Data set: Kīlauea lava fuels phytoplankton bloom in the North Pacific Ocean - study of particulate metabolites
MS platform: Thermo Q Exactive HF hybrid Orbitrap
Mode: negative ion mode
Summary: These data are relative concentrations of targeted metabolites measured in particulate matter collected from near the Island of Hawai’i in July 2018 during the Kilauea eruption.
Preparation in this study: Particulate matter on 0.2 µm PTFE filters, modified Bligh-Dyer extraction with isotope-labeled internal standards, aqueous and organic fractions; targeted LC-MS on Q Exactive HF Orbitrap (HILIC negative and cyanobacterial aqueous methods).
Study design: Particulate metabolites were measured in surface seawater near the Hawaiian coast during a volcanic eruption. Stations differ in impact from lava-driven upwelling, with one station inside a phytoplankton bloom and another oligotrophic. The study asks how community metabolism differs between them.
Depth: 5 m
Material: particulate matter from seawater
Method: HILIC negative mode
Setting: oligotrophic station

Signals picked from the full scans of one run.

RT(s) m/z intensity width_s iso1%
496 190.9745 8.0e4 15 -
496 150.9372 7.0e4 4 -
497 134.9809 9.6e4 29 -
497 212.8725 9.5e4 17 -
497 115.0390 7.0e4 15 -
498 160.0971 2.3e5 13 -
498 60.9669 8.7e4 10 -
498 135.0349 5.9e4 12 -
499 228.0700 1.1e5 21 -
500 107.0352 1.7e5 12 -
500 101.0233 1.3e5 24 -
500 211.0626 9.2e4 6 -
501 190.0215 1.2e5 10 -
501 111.0189 1.1e5 38 -
502 227.7187 9.2e4 5 -
503 307.6777 1.7e5 56 -
504 133.0146 2.8e5 11 -
504 60.9570 1.7e5 6 -
504 215.1285 9.2e4 9 -
504 112.9982 8.6e4 6 -
505 151.0387 5.8e4 5 -
506 283.6294 9.6e4 13 -
506 260.7808 8.0e4 5 -
506 519.6926 1.3e5 6 -
506 517.6947 1.2e5 8 -
506 218.8959 1.1e5 28 -
506 333.8599 8.1e4 14 -
507 229.9683 2.6e5 7 -
507 61.0274 1.8e5 11 -
507 171.1384 7.7e4 12 -
508 221.8956 3.0e5 29 -
508 231.9661 2.5e5 7 -
508 219.8978 1.8e5 10 -
508 223.8937 1.7e5 22 -
508 61.0359 1.6e5 19 -
508 205.9004 8.1e4 8 -
509 556.7655 1.5e5 5 -
509 61.0095 8.7e4 13 -
510 255.8818 2.3e5 27 -
511 253.8838 2.5e5 22 -
511 141.0006 1.9e5 27 -
511 473.8275 8.1e4 6 -
512 61.0168 2.1e5 15 -
512 256.8791 1.9e5 25 -
513 60.9666 1.8e5 15 -
514 181.8416 2.1e5 39 -
514 356.8585 1.3e5 20 -
516 117.0397 9.1e4 31 -
517 136.9084 1.3e5 24 -
517 60.9740 1.2e5 22 -
517 268.0714 8.1e4 8 -
518 227.7157 1.7e5 18 -
518 358.8562 1.4e5 34 -
518 111.0189 9.8e4 8 -
518 366.6456 8.8e4 18 -
519 211.2817 9.0e4 6 -
521 374.8690 1.9e5 16 -
521 179.8668 1.5e5 26 -
522 61.0270 2.0e5 46 -
522 78.9306 1.9e5 32 -
522 81.1034 1.7e5 21 -
522 79.0985 1.6e5 22 -
523 80.9290 2.3e5 30 -
523 61.0094 1.1e5 11 -
524 124.1209 1.8e5 6 -
525 304.6806 2.5e5 54 -
526 175.8710 1.6e5 28 -
526 256.8158 1.1e5 11 -
526 129.0911 8.2e4 8 -
528 290.0071 3.0e5 35 -
528 200.8226 2.3e5 22 -
528 78.9046 1.9e5 35 -
528 376.8670 1.8e5 27 -
528 138.9064 1.4e5 30 -
528 276.8205 1.2e5 27 -
528 117.0183 8.5e4 12 -
529 179.8437 1.8e5 45 -
529 61.0030 1.4e5 6 -
529 274.8226 1.3e5 26 -
529 196.0645 1.2e5 26 -
529 155.0011 2.2e5 8 -
529 282.7122 1.8e5 31 -
529 198.8247 1.4e5 39 -
530 89.0232 1.3e5 20 -
532 276.7185 1.5e5 36 -
533 284.2680 1.3e5 33 -
534 214.0803 2.9e5 51 -
534 178.8477 9.7e4 8 -
535 227.7145 1.5e5 35 -
535 117.0397 1.1e5 44 -
535 475.8251 1.0e5 19 -
536 322.7274 2.6e5 27 -
536 78.9657 1.2e5 44 -
536 452.5528 6.9e4 7 -
537 444.5610 1.3e5 12 -
537 169.0976 1.1e5 15 -
538 83.0239 2.6e5 10 -
538 320.7295 2.2e5 26 -
538 60.9475 2.0e5 32 -
538 81.1034 1.1e5 9 -
538 301.8890 7.9e4 10 -
539 258.8137 2.4e5 16 -
539 324.7254 1.3e5 28 -
539 386.6411 1.2e5 21 -
540 384.6433 1.2e5 36 -
540 382.6454 9.8e4 11 -
540 268.7399 8.9e4 10 -
540 364.6476 8.7e4 7 -
541 450.5548 1.7e5 29 -
541 366.6457 1.3e5 6 -
542 202.8205 1.6e5 39 -
542 85.0283 1.3e5 27 -
543 101.0233 6.5e4 5 -
544 109.0049 1.6e5 9 -
544 228.0702 9.7e4 5 -
544 308.6766 9.0e4 14 -
544 129.0911 9.0e4 11 -
544 88.0028 8.3e4 12 -
545 211.2815 5.9e4 13 -
546 258.7825 1.2e5 8 -
546 121.0990 1.1e5 10 -
546 111.0189 9.2e4 36 -
547 171.8470 2.8e5 22 -
547 260.7807 6.9e4 5 -
548 218.8960 9.6e4 13 -
548 196.8976 6.4e4 7 -
549 75.9934 2.8e5 47 -
550 302.6820 2.8e5 24 -
550 107.0352 2.6e5 8 -
550 109.0396 2.0e5 4 -
550 306.6784 1.8e5 55 -
550 96.9837 9.7e4 21 -
550 283.6375 8.4e4 35 -
550 84.0079 8.2e4 23 -
550 117.0910 6.2e4 8 -
551 560.8765 9.4e4 13 -
551 112.9845 5.6e4 9 -
552 256.0862 1.5e5 70 -
552 61.0359 1.5e5 18 -
552 190.9745 1.1e5 19 -
552 87.0076 8.0e4 8 -
553 206.9521 9.7e4 9 -
553 227.7184 7.8e4 8 -
554 104.9852 6.3e4 13 -
555 60.8694 3.0e5 6 -
555 116.9275 2.6e5 14 -
555 268.0716 1.5e5 16 -
555 151.0254 1.0e5 8 -
555 118.9652 8.5e4 25 -
555 156.9957 7.3e4 30 -
555 160.9786 6.8e4 18 -
555 191.9752 5.6e4 6 -
556 257.7339 3.1e5 7 -
556 148.9610 2.0e5 20 -
556 165.0186 1.7e5 33 -
556 91.0290 1.4e5 8 -
556 255.7360 1.1e5 6 -
556 102.0549 9.2e4 42 -
556 282.0848 7.9e4 8 -
556 239.1403 7.7e4 25 -
557 125.8991 2.2e5 11 -
557 134.9809 1.3e5 12 -
557 201.1128 9.9e4 6 -
557 155.9996 8.5e4 14 -
557 72.9919 6.9e4 21 -
557 96.9764 2.5e5 30 -
557 60.9666 1.8e5 7 -
557 132.0557 1.6e5 9 -
557 120.0556 9.9e4 10 -
557 261.7296 8.7e4 7 -
557 152.9703 5.4e4 7 -
558 121.0285 1.5e5 38 -
558 194.9054 1.5e5 12 -
558 211.7862 1.3e5 8 -
558 133.9842 1.0e5 24 -
558 350.8674 9.9e4 8 -
558 216.7806 7.5e4 4 -
558 148.1124 6.5e4 17 -
559 176.8167 3.0e5 13 -
559 213.7835 2.1e5 8 -
559 61.0270 1.8e5 36 -
559 60.9571 1.1e5 6 -
559 127.8963 9.5e4 13 -
559 166.9273 9.4e4 22 -
559 214.7830 7.1e4 6 -
559 87.0076 5.6e4 6 -
560 61.0168 2.0e5 12 -
560 215.7811 1.5e5 7 -
560 101.0233 6.2e4 14 -
560 159.0662 5.4e4 13 -
560 88.0029 5.1e4 10 -
561 180.8125 2.0e5 14 -
562 152.9259 6.5e4 24 -
563 140.8716 8.3e4 13 -
563 129.0911 6.4e4 11 -
563 283.6292 5.9e4 21 -
564 173.8282 1.0e5 18 -
565 150.9496 1.1e5 23 -
565 137.8909 8.8e4 35 -
565 414.1639 8.7e4 12 -
